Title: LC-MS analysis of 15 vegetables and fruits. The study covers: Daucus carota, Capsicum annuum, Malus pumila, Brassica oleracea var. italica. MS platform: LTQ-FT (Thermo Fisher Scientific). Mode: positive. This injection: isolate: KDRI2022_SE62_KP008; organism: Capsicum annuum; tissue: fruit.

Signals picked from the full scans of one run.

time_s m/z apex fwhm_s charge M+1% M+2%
3296 901.449 2.4e5 19 - - -
3296 773.411 2.4e5 15 1 47 20
3296 738.237 1.4e5 19 - - -
3296 1347.596 7.2e4 19 - - -
3296 1009.620 6.9e4 28 - - -
3296 701.508 5.9e4 21 - - -
3296 751.371 5.1e4 16 - - -
3296 735.213 4.9e4 28 - - -
3296 719.521 4.7e4 22 - - -
3296 865.584 3.0e4 32 - - -
3299 1165.504 7.0e4 52 - - -
3299 897.274 5.2e4 11 - - -
3299 754.240 4.9e4 23 - - -
3299 1207.713 3.4e4 19 - - -
3302 933.296 1.7e5 35 - - -
3302 1095.344 1.4e5 14 - - -
3302 917.438 1.1e5 21 1 42 -
3302 651.234 8.5e4 19 - - -
3302 505.175 5.5e4 27 - - -
3302 1147.468 5.1e4 16 - - -
3302 633.224 5.1e4 29 - - -
3305 1096.950 1.1e5 20 - - -
3305 1097.492 1.0e5 16 - - -
3305 487.165 8.1e4 22 - - -
3305 754.369 2.8e4 32 - - -
3307 306.154 5.8e4 18 - - -
3307 850.373 5.7e4 34 - - -
3307 907.928 4.8e4 13 - - -
3307 927.500 4.6e4 34 - - -
3307 899.938 4.4e4 18 2 159 -
3307 735.221 3.9e4 35 - - -
3310 1021.991 1.6e5 15 - - -
3310 1022.489 9.2e4 13 - - -
3310 1348.808 7.8e4 18 1 72 -
3310 988.948 5.3e4 12 - - -
3310 614.265 4.5e4 15 - - -
3310 1050.424 2.3e4 35 - - -
3312 753.229 2.2e5 26 1 26 -
3312 980.969 1.0e5 23 2 101 -
3312 1058.408 5.5e4 23 - - -
